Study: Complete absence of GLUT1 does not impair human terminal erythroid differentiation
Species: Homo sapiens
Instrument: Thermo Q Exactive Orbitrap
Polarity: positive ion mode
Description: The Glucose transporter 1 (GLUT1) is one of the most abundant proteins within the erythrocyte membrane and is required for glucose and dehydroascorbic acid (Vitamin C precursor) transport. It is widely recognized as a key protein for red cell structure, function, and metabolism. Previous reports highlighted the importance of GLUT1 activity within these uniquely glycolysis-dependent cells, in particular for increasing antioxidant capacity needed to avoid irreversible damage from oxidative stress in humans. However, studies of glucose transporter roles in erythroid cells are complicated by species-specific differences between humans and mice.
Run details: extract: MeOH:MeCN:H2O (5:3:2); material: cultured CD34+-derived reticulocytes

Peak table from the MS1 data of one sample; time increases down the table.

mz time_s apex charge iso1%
906.582 186 7.5e3 - -
717.590 186 7.4e3 - -
836.539 186 6.2e3 - -
643.524 186 5.8e3 - -
770.507 186 5.7e3 - -
503.370 187 9.9e4 1 31
463.377 187 2.0e4 - -
475.297 187 1.8e4 1 29
644.424 187 8.1e3 - -
769.670 187 7.1e3 - -
971.584 187 3.4e4 1 62
497.278 187 1.6e4 - -
401.341 187 1.4e4 - -
640.562 187 9.0e3 - -
764.555 187 8.3e3 - -
827.598 187 5.7e3 - -
140.068 188 1.2e5 - -
725.556 188 1.1e5 - -
830.566 188 9.1e4 1 47
809.666 188 3.8e4 1 64
820.521 188 3.7e4 - -
834.594 188 3.7e4 - -
754.535 188 3.0e4 1 54
788.553 188 2.9e4 1 40
907.771 188 2.9e4 1 64
794.602 188 2.6e4 1 43
802.533 188 2.2e4 1 52
737.568 188 1.8e4 1 44
815.576 188 1.8e4 - -
641.510 188 1.8e4 - -
791.568 188 1.7e4 - -
727.566 188 1.6e4 - -
904.474 188 1.2e4 - -
761.580 188 1.1e4 - -
615.495 188 1.0e4 - -
742.572 188 1.0e4 - -
752.518 188 9.8e3 - -
859.585 188 9.7e3 - -
822.634 188 9.3e3 - -
797.548 188 9.3e3 - -
433.298 188 9.2e3 - -
353.229 188 9.1e3 - -
813.611 188 9.0e3 - -
773.622 188 8.7e3 - -
498.415 188 7.4e3 - -
698.528 188 7.3e3 - -
816.545 188 6.7e3 - -
647.557 188 6.6e3 - -
880.474 188 6.6e3 - -
822.560 188 6.3e3 - -
750.542 188 2.2e5 1 45
810.598 188 1.8e5 1 51
441.333 188 1.3e5 1 32
832.581 188 1.0e5 - -
818.602 188 6.2e4 1 50
270.279 188 5.8e4 1 23
768.587 188 4.9e4 - -
766.572 188 3.8e4 - -
641.478 188 3.7e4 1 56
104.107 188 3.6e4 - -
794.528 188 3.4e4 1 44
665.568 188 3.3e4 1 59
794.566 188 3.1e4 - -
668.594 188 2.8e4 1 44
756.551 188 2.6e4 1 41
419.351 188 2.1e4 - -
546.353 188 2.1e4 - -
840.570 188 2.0e4 1 48
828.549 188 1.9e4 1 59
601.486 188 1.9e4 - -
777.559 188 1.8e4 - -
778.534 188 1.6e4 1 65
881.755 188 1.6e4 1 53
836.668 188 1.6e4 - -
602.488 188 1.3e4 - -
856.578 188 1.3e4 - -
749.531 188 1.1e4 - -
824.578 188 9.6e3 - -
770.598 188 9.1e3 - -
848.577 188 9.1e3 - -
365.320 188 8.4e3 - -
833.647 188 8.4e3 - -
135.117 188 8.4e3 - -
175.148 188 7.7e3 - -
243.211 188 7.3e3 - -
825.480 188 7.2e3 - -
149.132 188 6.4e3 - -
179.143 188 5.7e3 - -
586.516 189 7.8e4 1 47
792.588 189 5.0e4 1 48
161.132 189 1.1e4 - -
818.564 189 1.1e4 - -
774.566 189 1.0e4 - -
826.596 189 1.0e4 - -
700.451 189 8.4e3 - -
535.412 189 7.4e3 - -
774.633 189 7.1e3 - -
786.653 189 6.2e3 - -
744.588 189 6.0e3 - -
267.058 189 5.9e3 - -
457.328 189 1.8e4 - -
457.307 189 9.9e3 - -
852.534 189 8.0e3 - -
295.090 189 5.4e3 - -
298.310 190 5.6e4 - -
636.459 190 1.3e4 - -
610.183 190 8.4e3 - -
702.212 190 7.4e3 - -
368.425 190 5.6e3 - -
365.302 190 1.5e4 - -
810.524 190 1.0e4 - -
206.067 190 8.8e3 - -
137.065 190 5.5e3 - -
256.263 191 9.0e4 1 15
614.446 191 1.4e4 - -
564.535 191 1.2e4 - -
717.635 191 1.1e4 - -
603.511 191 7.9e3 - -
422.383 191 7.0e3 - -
132.077 191 6.9e3 - -
501.376 191 5.6e3 - -
367.336 192 2.5e4 1 34
385.346 192 2.0e4 - -
403.357 192 1.4e4 - -
592.434 192 1.1e4 - -
378.357 192 8.2e3 - -
383.313 192 6.7e3 - -
556.174 192 6.1e3 - -
131.930 192 5.4e3 - -
144.102 193 6.2e3 - -
551.355 193 6.2e3 - -
304.300 193 6.0e3 - -
429.240 193 5.2e3 - -
955.589 193 1.8e4 1 60
572.899 193 1.4e4 2 55
461.371 193 1.1e4 - -
555.176 193 7.4e3 - -
582.207 193 6.6e3 - -
240.232 193 6.5e3 - -
147.977 193 5.4e3 - -
383.330 194 3.9e4 1 28
570.421 194 1.3e4 - -
339.287 194 9.5e3 - -
217.104 194 2.3e4 - -
548.407 194 1.0e4 - -
193.131 194 6.4e3 - -
800.553 195 2.1e4 1 58
550.885 195 2.0e4 - -
794.505 195 1.5e4 1 49
863.513 195 8.2e3 - -
431.352 195 8.0e3 - -
385.292 195 7.3e3 - -
666.603 195 6.9e3 - -
224.988 195 6.5e3 - -
146.118 195 6.3e3 - -
117.139 195 5.9e3 - -
453.333 195 5.7e3 - -
341.266 195 5.3e3 - -
179.064 195 5.1e3 - -
131.162 195 4.9e3 - -
284.295 195 1.2e5 1 20
772.523 195 5.2e4 1 53
482.324 195 4.7e4 1 23
371.162 195 1.3e4 - -
421.379 195 1.0e4 - -
398.842 195 5.5e3 - -
380.337 195 5.3e3 - -
134.081 195 4.8e3 - -
504.306 196 1.9e4 1 23
214.113 196 1.3e4 - -
215.089 196 1.2e4 - -
157.079 196 5.3e3 - -
225.134 196 4.8e3 - -
241.141 196 1.3e4 - -
728.557 196 8.6e3 - -
799.539 196 5.7e3 - -
310.310 197 2.5e5 1 21
354.318 197 1.5e4 - -
185.115 197 1.4e4 - -
157.083 197 1.1e4 - -
227.125 197 8.6e3 - -
439.318 197 6.5e3 - -
165.991 197 5.1e3 - -
811.501 197 4.7e3 - -
776.231 197 4.9e4 1 69
532.469 197 2.9e4 1 32
510.488 197 2.7e4 1 28
804.262 197 1.8e4 1 73
781.187 197 1.4e4 1 77
862.509 197 1.2e4 - -
816.545 197 1.2e4 - -
492.477 197 1.1e4 - -
301.141 197 7.3e3 - -
512.415 197 7.1e3 - -
200.972 197 6.3e3 - -
570.456 197 5.3e3 - -
824.548 197 5.2e3 - -
371.315 197 5.2e3 - -
540.446 197 4.8e3 - -
256.263 198 2.5e5 1 18
213.109 198 1.3e5 - -
343.787 198 2.2e4 2 26
398.340 198 1.1e4 - -
229.136 198 8.4e3 - -
466.329 198 5.7e3 - -
311.255 198 5.6e3 - -
437.345 198 5.6e3 - -
698.528 198 5.5e3 - -
793.052 198 5.2e3 - -
564.365 198 1.2e4 - -
429.372 198 7.3e3 - -
424.363 198 6.6e3 - -
776.518 198 5.0e3 - -
267.185 199 1.1e4 - -
185.061 199 8.0e3 - -
803.573 199 6.9e3 - -
785.488 199 6.4e3 - -
329.771 199 5.9e3 - -
764.521 199 7.5e4 - -
810.496 199 1.1e4 - -
712.490 199 1.0e4 - -
257.136 199 8.3e3 - -
171.099 199 6.9e3 - -
73.029 199 6.4e3 - -
172.152 199 6.2e3 - -
768.490 199 6.1e3 - -
98.919 199 5.6e3 - -
864.509 199 5.5e3 - -
595.433 200 1.0e4 1 42
873.540 200 6.0e3 - -
368.339 200 5.8e3 - -
731.541 200 4.9e3 - -
208.891 200 4.8e3 - -
336.326 202 5.3e4 1 24
787.507 202 1.7e4 - -
171.186 202 5.4e3 - -
103.087 202 1.4e4 - -
150.090 202 1.2e4 - -
87.092 203 2.8e5 1 4
97.077 203 1.8e5 1 4
128.118 203 1.4e5 1 6
98.072 203 1.3e5 - -
99.092 203 9.1e4 - -
70.066 203 9.0e4 - -
113.108 203 8.2e4 - -
109.076 203 8.2e4 - -
101.108 203 3.9e4 - -
154.097 203 2.6e4 - -
127.087 203 2.2e4 - -
154.134 203 2.2e4 - -
82.066 203 2.1e4 - -
126.066 203 2.0e4 - -
84.081 203 2.0e4 - -
129.066 203 1.7e4 - -
123.075 203 1.7e4 - -
127.123 203 1.3e4 - -
73.077 203 1.2e4 - -
93.045 203 1.2e4 - -
100.087 203 1.2e4 - -
133.063 203 1.1e4 - -
142.061 203 1.1e4 - -
119.082 203 9.5e3 - -
86.084 203 8.8e3 - -
181.108 203 8.0e3 - -
130.134 203 7.8e3 - -
138.086 203 6.3e3 - -
817.551 203 6.3e3 - -
220.119 203 6.6e3 - -
786.503 204 3.3e4 - -
496.339 204 2.2e4 - -
150.066 204 1.5e4 - -
199.094 204 1.3e4 - -
191.093 204 1.2e4 - -
149.095 204 9.0e3 - -
747.513 204 7.3e3 - -
765.525 204 4.0e4 - -
284.294 204 1.7e4 - -
808.486 204 1.1e4 - -
110.080 204 5.5e3 - -
148.935 205 7.0e3 - -
195.088 205 6.5e3 - -
190.109 205 1.4e4 - -
176.106 205 1.3e4 - -
955.589 206 1.4e4 - -
497.343 207 7.9e3 - -
813.519 207 1.0e4 - -
298.310 208 1.9e4 - -
578.381 208 1.7e4 - -
473.345 208 5.3e3 - -
242.925 208 4.8e3 - -
770.509 208 8.7e3 - -
97.040 209 1.1e4 - -
518.321 209 1.1e4 - -
206.103 209 9.8e3 - -
127.050 209 7.8e3 - -
164.082 209 7.1e3 - -
163.061 209 1.0e4 - -
137.082 210 8.8e4 - -
124.051 210 7.4e4 - -
161.082 210 6.5e4 - -
135.079 210 4.8e4 - -
152.082 210 4.3e4 - -
134.071 210 3.9e4 - -
175.098 210 3.5e4 - -
135.067 210 2.6e4 - -
812.515 210 2.3e4 - -
200.093 210 2.2e4 - -
177.077 210 1.9e4 - -
188.093 210 1.3e4 - -
398.340 210 8.8e3 - -
140.904 210 8.8e3 - -
146.071 210 7.8e3 - -
579.384 210 6.5e3 - -
833.648 210 5.9e3 - -
809.488 210 5.1e3 - -
167.093 210 1.8e4 - -
114.067 210 1.1e4 - -
136.051 210 1.0e4 - -
173.082 210 9.8e3 - -
180.077 210 9.5e3 - -
243.135 210 7.4e3 - -
169.108 210 7.0e3 - -
86.085 210 6.9e3 - -
154.061 210 5.9e3 - -
312.326 211 2.2e4 - -
461.323 211 2.1e4 - -
484.399 211 2.0e4 - -
79.042 211 1.1e4 - -
518.493 211 8.3e3 - -
117.103 211 7.4e3 - -
536.503 211 2.0e4 1 43
408.368 211 7.4e3 - -
257.168 211 6.6e3 - -
114.128 211 6.4e3 - -
281.051 211 6.1e3 - -
666.578 211 5.3e3 - -
558.485 212 3.5e4 1 33
233.115 212 2.4e4 - -
193.131 212 7.1e3 - -
810.525 212 6.5e3 - -
229.136 212 6.5e3 - -
559.131 212 6.3e3 - -
383.330 212 1.3e4 - -
571.417 212 1.1e4 - -
385.178 212 8.4e3 - -
415.357 212 8.0e3 - -
772.581 212 7.1e3 - -
810.495 213 7.9e3 - -
171.185 213 6.5e3 - -
130.050 213 6.2e3 - -
108.056 214 3.6e4 - -
527.392 214 1.9e4 - -
147.066 214 1.8e4 - -
218.104 214 1.6e4 - -
159.066 214 1.5e4 - -
193.108 214 1.4e4 - -
110.084 214 9.8e3 - -
137.071 214 9.8e3 - -
164.082 214 7.9e3 - -
483.365 215 3.3e4 - -
106.040 215 1.5e4 - -
164.118 215 1.3e4 - -
86.037 215 1.2e4 - -
478.410 215 8.9e3 - -
436.342 215 3.0e5 1 27
163.098 215 2.6e5 1 8
149.023 215 2.0e5 1 8
96.056 215 7.7e4 - -
68.050 215 6.5e4 - -
138.066 215 6.4e4 - -
803.542 215 5.0e4 - -
96.069 215 4.8e4 - -
112.051 215 4.1e4 - -
149.082 215 4.0e4 - -
387.325 215 3.5e4 - -
279.159 215 3.2e4 - -
84.056 215 3.1e4 - -
112.064 215 2.8e4 - -
165.077 215 2.4e4 - -
94.053 215 2.2e4 - -
79.030 215 2.2e4 - -
117.066 215 1.9e4 - -
75.056 215 1.8e4 - -
139.074 215 1.8e4 - -
97.064 215 1.7e4 - -
522.355 215 1.5e4 - -
153.090 215 1.4e4 - -
156.077 215 1.2e4 - -
74.048 215 1.2e4 - -
167.034 215 1.2e4 - -
531.390 215 1.1e4 - -
133.051 215 9.7e3 - -
108.069 215 8.7e3 - -
206.103 215 8.3e3 - -
98.061 215 7.9e3 - -
839.511 215 7.4e3 - -
701.558 215 7.3e3 - -
113.071 216 2.8e5 1 6
429.240 216 6.7e4 1 28
71.061 216 5.4e4 - -
